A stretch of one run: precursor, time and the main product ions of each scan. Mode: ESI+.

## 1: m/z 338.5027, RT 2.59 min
Strong [10-100%] | 70.0314; 84.0490; 98.9476; 110.0432; 120.0534; 129.0762; 130.0608; 147.0887; 217.1160; 231.1095; 244.1503; 292.9715
Weak [0-10%] | 84.0130; 86.0640; 102.0269; 111.0471; 112.0608; 116.9586; 130.9756; 148.9899; 155.0684; 156.0541; 167.0940; 168.0923; 184.0874; 195.0639; 211.0929; 226.1387; 240.1171; 245.1137; 245.1516; 249.1211; 254.1453; 256.9553; 266.1506; 331.1072

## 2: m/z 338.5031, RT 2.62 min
Strong [10-100%] | 70.0322; 84.0490; 98.9469; 110.0433; 120.0546; 129.0760; 130.0623; 147.0899; 156.0543; 231.1071; 244.1507
Weak [0-10%] | 83.0291; 84.0139; 86.0649; 93.0148; 116.9582; 136.0492; 139.0639; 139.0977; 155.0683; 169.0762; 181.1127; 182.0942; 184.0887; 195.0689; 203.0989; 207.1047; 226.1381; 231.1348; 245.1522; 248.1361; 256.9507; 266.1479; 274.9606; 292.9716; 331.1061

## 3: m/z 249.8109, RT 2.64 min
Strong [10-100%] | 70.0320; 84.0488; 86.0648; 98.9449; 110.0428; 112.0597; 129.0769; 130.9758; 148.9899; 156.0543; 157.0859; 167.0007; 176.0961; 231.1061; 232.1128
Weak [0-10%] | 83.0284; 97.0469; 162.0817; 166.0370; 190.1154; 195.0931; 209.0145; 221.1262; 226.1397; 229.1387; 235.1002; 237.1175; 238.1502

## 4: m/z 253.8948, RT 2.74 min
Strong [10-100%] | 70.0304; 84.0495; 110.0434; 129.0773; 132.9327; 150.9460; 155.9516; 156.0538; 176.0957; 231.1073
Weak [0-10%] | 83.0281; 85.0555; 86.0657; 93.0125; 95.0326; 98.0313; 98.9463; 111.0470; 112.0596; 116.9567; 120.0535; 123.0652; 136.0630; 149.0839; 173.9380; 173.9630; 183.1270; 194.1066; 195.0716; 195.0893; 196.0911; 197.1072; 208.9435; 209.9683; 221.1208; 249.1186

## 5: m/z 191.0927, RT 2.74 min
Strong [10-100%] | 98.9450; 110.0436; 123.0160; 130.9768; 138.0423
Weak [0-10%] | 70.0310; 81.0108; 82.9497; 100.9618; 109.0108; 112.9649; 116.9587; 132.9336; 148.9890

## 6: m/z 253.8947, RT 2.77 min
Strong [10-100%] | 70.0318; 83.0282; 84.0496; 95.0309; 110.0436; 112.0589; 129.0764; 155.9506; 156.0539; 176.0981; 231.1083
Weak [0-10%] | 93.0144; 98.9469; 109.0369; 111.0459; 116.9577; 120.0548; 125.0429; 131.9794; 132.9341; 148.9883; 149.0851; 150.9448; 173.9630; 177.0986; 183.1292; 195.0687; 195.0928; 197.1102; 209.1169; 211.1234; 221.1222; 232.1042; 235.0992; 249.1195

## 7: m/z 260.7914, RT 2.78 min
Strong [10-100%] | 70.0312; 98.9458; 110.0430; 116.9596; 134.9727; 156.0538; 162.0795; 207.1048; 235.1027
Weak [0-10%] | 93.0139; 99.9487; 104.0374; 111.0488; 112.0600; 129.0746; 130.9755; 135.9759; 139.9787; 140.0570; 148.9899; 152.9844; 158.9752; 166.0412; 174.0800; 176.9855; 189.0937; 190.0763; 191.1104; 194.9965; 196.9928; 215.0044; 217.0905; 232.1072; 235.0493; 249.1337; 253.1146

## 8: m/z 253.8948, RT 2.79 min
Strong [10-100%] | 70.0323; 84.0499; 98.9467; 110.0431; 129.0754; 150.9470; 156.0539; 176.0978; 197.1092; 231.1086
Weak [0-10%] | 83.0287; 85.0485; 93.0143; 95.0302; 111.0269; 111.0465; 115.0568; 116.9593; 120.0564; 123.0649; 130.9767; 132.9334; 138.0421; 139.0643; 142.9320; 148.9879; 155.9536; 162.0784; 173.9409; 173.9641; 177.0123; 191.0019; 195.0959; 232.1079; 238.1522; 249.1198

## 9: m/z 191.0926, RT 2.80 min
Strong [10-100%] | 83.0290; 98.9464; 110.0434; 130.9763; 138.0421; 156.0539
Weak [0-10%] | 70.0330; 84.0507; 111.0422; 116.9607; 148.9895; 153.1151; 167.0057; 169.0770

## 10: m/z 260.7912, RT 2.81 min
Strong [10-100%] | 70.0320; 98.9461; 110.0435; 116.9593; 134.9715; 156.0537; 158.9753; 162.0797; 207.1065; 235.1030
Weak [0-10%] | 81.0143; 83.0303; 93.0154; 95.0308; 98.0310; 111.0469; 112.0593; 120.0550; 130.9771; 139.9780; 148.9888; 152.9842; 157.0565; 166.0399; 167.0006; 174.0808; 176.9837; 190.0747; 194.9982; 195.0650; 196.9933; 215.0042; 217.0897; 232.1009; 249.1347; 253.1139

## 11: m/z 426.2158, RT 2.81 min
Strong [10-100%] | 70.0313; 84.0488; 110.0434; 120.0528; 129.0768; 136.0500; 138.0416; 155.0583; 156.0546; 157.0580; 169.1111; 197.1108; 207.1045; 211.1023; 228.1268; 231.1054; 235.1032; 253.1137; 286.1533; 337.1971; 348.1681; 365.1960
Weak [0-10%] | 84.0141; 115.0630; 199.0903; 217.1157; 227.0866; 244.1145; 253.1515; 254.1178; 278.1510; 285.1450; 305.1559; 327.1111; 345.1256; 354.1569

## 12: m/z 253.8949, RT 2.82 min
Strong [10-100%] | 70.0316; 84.0491; 98.9470; 110.0435; 129.0768; 132.9334; 156.0543; 231.1073
Weak [0-10%] | 71.0361; 82.0341; 83.0286; 85.0522; 93.0141; 95.0313; 111.0463; 111.9562; 112.0596; 116.9595; 120.0305; 120.0546; 130.0594; 134.9747; 142.9299; 148.9899; 150.9475; 155.9523; 169.1125; 173.9632; 176.0989; 183.1299; 195.0675; 195.0935; 197.1112; 211.1268; 221.1239; 235.1026

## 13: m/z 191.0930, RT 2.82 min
Strong [10-100%] | 83.0278; 98.9462; 110.0439; 130.9755; 138.0415; 150.9449
Weak [0-10%] | 70.0304; 84.0505; 95.0311; 108.0278; 111.0476; 112.9633; 123.0163; 138.1033; 148.9874; 156.0528

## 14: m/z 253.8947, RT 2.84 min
Strong [10-100%] | 70.0312; 84.0499; 95.0303; 98.9470; 110.0432; 111.0462; 129.0776; 156.0535; 176.0973; 231.1083
Weak [0-10%] | 83.0300; 86.0670; 93.0156; 96.0513; 112.0595; 115.0602; 116.9605; 120.0305; 132.9323; 134.9720; 138.0424; 141.0775; 150.9474; 155.9515; 157.0555; 162.0843; 166.0426; 167.0949; 173.9646; 195.0686; 195.0949; 196.0895; 197.1084; 203.1086; 235.1067; 249.1163

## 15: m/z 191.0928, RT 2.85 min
Strong [10-100%] | 70.0314; 84.0487; 98.9460; 110.0436; 138.0412
Weak [0-10%] | 81.0140; 83.0286; 93.0141; 95.0309; 109.0115; 112.9634; 116.9582; 130.9754; 134.9738; 148.9884; 156.0555

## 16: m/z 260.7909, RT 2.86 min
Strong [10-100%] | 70.0316; 98.9467; 110.0435; 111.0498; 116.9597; 134.9716; 156.0538; 162.0804; 176.9862; 207.1060; 235.1026
Weak [0-10%] | 83.0284; 84.0494; 93.0138; 95.0311; 99.9498; 104.0364; 112.0627; 120.0554; 130.9762; 138.0456; 139.0747; 140.0570; 148.9907; 152.9853; 158.9750; 166.0405; 189.0941; 190.0780; 194.9987; 196.9941; 204.1053; 217.0933; 218.0932; 249.1303; 253.1116

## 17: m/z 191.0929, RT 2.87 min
Strong [10-100%] | 82.0202; 98.9461; 110.0430; 130.9755; 138.0415
Weak [0-10%] | 70.0324; 84.0496; 93.0126; 97.0117; 98.0311; 111.0429; 112.9628; 123.0187; 134.9705; 148.9884; 156.0538

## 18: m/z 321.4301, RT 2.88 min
Strong [10-100%] | 70.0329; 84.0136; 84.0500; 86.0660; 110.0437; 120.0542; 129.0759; 130.0252; 166.0394; 176.0954; 183.1289; 215.0058; 231.1076; 235.1033; 266.1118
Weak [0-10%] | 93.0162; 95.0307; 98.9463; 111.0455; 136.0518; 138.0420; 155.0724; 195.0687; 196.9931; 211.1000; 211.1253; 221.1269; 232.1103; 233.1101; 238.1498; 249.0862; 249.1194; 259.0512; 266.1456; 277.0634; 301.0359

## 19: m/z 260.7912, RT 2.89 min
Strong [10-100%] | 70.0321; 98.9463; 110.0436; 116.9587; 134.9718; 156.0547; 162.0804; 176.9872; 207.1054; 235.1022
Weak [0-10%] | 83.0290; 93.0148; 95.0299; 98.0317; 102.9402; 104.0363; 111.0470; 112.0592; 120.0295; 120.0551; 130.9744; 134.0651; 139.9780; 140.0568; 148.9892; 152.9842; 157.9895; 158.9761; 166.0377; 178.9825; 194.9990; 195.0670; 204.1029; 215.0078; 217.0912; 231.1061

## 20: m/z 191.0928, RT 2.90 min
Strong [10-100%] | 98.9466; 110.0437; 123.0153; 130.9752; 138.0416; 148.9874
Weak [0-10%] | 69.0090; 70.0312; 83.0310; 84.0488; 95.0312; 100.9626; 109.0109; 111.0285; 112.9619; 116.9556; 129.0762; 134.0437; 150.9463; 156.0524; 161.0504; 167.0006; 167.0717

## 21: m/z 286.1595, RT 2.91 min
Strong [10-100%] | 70.0316; 110.0437; 156.0539; 211.1014; 228.1298; 235.1028
Weak [0-10%] | 82.0199; 83.0295; 84.0496; 93.0143; 95.0303; 111.0463; 112.0606; 115.0590; 122.0450; 129.0778; 141.0788; 152.0484; 157.0583; 162.0802; 166.0391; 169.0767; 176.0973; 183.1289; 185.0843; 190.0787; 191.1102; 194.0727; 207.1060; 212.1029; 217.0912; 231.1086; 232.1099; 236.1087; 249.1316; 253.1169

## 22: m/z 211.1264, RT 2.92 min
Strong [10-100%] | 70.0318; 81.0134; 83.0298; 86.0655; 93.0147; 95.0308; 98.0311; 110.0432; 114.0640; 138.1029; 154.0512; 155.1305; 156.0544; 183.1293; 211.1265
Weak [0-10%] | 68.0169; 71.0310; 72.0122; 82.0217; 98.9437; 111.0475; 111.9976; 112.0605; 119.0343; 121.0511; 127.0608; 132.9342; 134.0362; 150.9473; 152.0457; 153.0397; 155.0551; 162.0824; 165.1153; 185.0842; 194.0971

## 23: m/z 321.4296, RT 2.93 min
Strong [10-100%] | 70.0323; 84.0138; 84.0491; 98.9460; 110.0439; 129.0767; 130.0237; 176.0988; 178.9805; 183.1285; 211.1248; 231.1081; 232.1122; 235.1023; 249.1192
Weak [0-10%] | 86.0663; 93.0146; 101.0434; 111.0449; 112.0593; 122.0451; 138.0414; 140.0564; 148.9915; 155.0627; 156.0540; 186.0649; 197.1465; 207.1049; 211.0999; 215.0064; 217.0912; 221.1225; 227.0853; 260.1017; 301.0381

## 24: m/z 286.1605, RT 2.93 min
Strong [10-100%] | 70.0318; 110.0434; 156.0543; 162.0803; 211.1015; 228.1302; 235.1030
Weak [0-10%] | 83.0301; 84.0494; 93.0151; 95.0307; 111.0450; 112.0598; 115.0602; 124.0601; 125.0443; 129.0766; 136.0597; 138.0414; 141.0778; 150.0793; 152.0477; 157.0567; 166.0376; 168.0933; 169.0772; 176.0987; 185.0840; 191.1108; 194.0721; 207.1054; 212.1025; 217.0915; 231.1091; 236.1029; 253.1142

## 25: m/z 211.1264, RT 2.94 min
Strong [10-100%] | 70.0314; 83.0289; 86.0651; 93.0145; 98.0304; 110.0436; 114.0633; 138.1044; 153.0427; 154.0508; 155.1313; 162.0805; 183.1293; 211.1265
Weak [0-10%] | 71.0355; 72.0113; 81.0122; 82.0214; 84.0502; 95.0303; 109.0469; 111.0475; 111.0672; 111.9988; 112.0568; 121.0516; 125.0435; 127.0662; 132.9351; 138.0430; 150.9458; 152.0480; 156.0540; 157.0540; 166.1019; 185.0818

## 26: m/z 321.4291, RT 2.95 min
Strong [10-100%] | 70.0316; 84.0128; 84.0495; 86.0657; 110.0437; 129.0768; 130.0249; 231.1076; 232.1111
Weak [0-10%] | 83.0289; 95.0302; 98.9465; 101.0412; 116.9593; 120.0527; 139.0618; 151.0622; 152.1209; 155.0704; 156.0531; 162.0808; 166.0382; 169.0749; 176.0981; 183.1267; 185.0798; 196.9931; 211.1310; 215.0072; 235.1043; 249.1213; 257.0330; 288.0988; 301.0330; 305.1217; 319.1111

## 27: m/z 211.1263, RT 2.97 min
Strong [10-100%] | 70.0315; 83.0287; 86.0658; 93.0148; 95.0302; 98.0309; 110.0431; 114.0639; 138.1033; 154.0501; 155.1307; 156.0547; 183.1277; 211.1256
Weak [0-10%] | 68.0169; 71.0342; 72.0118; 80.0169; 81.0124; 82.0205; 96.0142; 96.0504; 111.0465; 111.9979; 112.0581; 122.0594; 125.0438; 126.1036; 138.0412; 150.9439; 152.0471; 153.0440; 155.0556; 162.0800; 166.1001; 194.0951

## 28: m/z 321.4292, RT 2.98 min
Strong [10-100%] | 70.0308; 84.0502; 110.0434; 120.0536; 129.0762; 155.0657; 176.0986; 183.1287; 231.1072; 249.1208
Weak [0-10%] | 81.0126; 83.0310; 84.0135; 86.0655; 95.0306; 98.9447; 111.0473; 130.0242; 138.0435; 151.0636; 152.1199; 156.0549; 166.0406; 167.1328; 169.0764; 178.9801; 196.9928; 215.0083; 221.1209; 232.1062; 235.1068; 238.1123; 260.1023; 266.1110; 279.1052; 305.1249

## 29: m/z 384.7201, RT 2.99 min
Strong [10-100%] | 70.0322; 84.0134; 84.0497; 86.0665; 110.0437; 120.0546; 129.0769; 130.9759; 136.0525; 147.0505; 157.0842; 176.0961; 183.1270; 195.0945; 226.1375; 231.1100; 251.1416; 254.1485
Weak [0-10%] | 98.9474; 111.0638; 112.0605; 115.0588; 141.0789; 156.0508; 166.0401; 168.0893; 175.0964; 191.0051; 209.1143; 222.9518; 237.1188; 238.1500; 253.0864; 266.1490; 365.2253; 373.7301

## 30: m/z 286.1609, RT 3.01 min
Strong [10-100%] | 70.0317; 110.0435; 156.0545; 211.1020; 228.1290; 235.1021
Weak [0-10%] | 83.0286; 84.0496; 93.0154; 95.0308; 111.0464; 112.0593; 115.0604; 120.0278; 129.0777; 138.0412; 143.0579; 152.0488; 157.0574; 162.0812; 163.0805; 166.0394; 169.0766; 174.0844; 176.0955; 185.0834; 189.0950; 191.1100; 194.0727; 207.1070; 212.1036; 217.0906; 231.1083; 236.1042; 249.1288; 253.1152

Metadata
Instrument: impact HD
Run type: pooled QC
Study: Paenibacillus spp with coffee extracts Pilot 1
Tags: Paenibacillus, Coffee
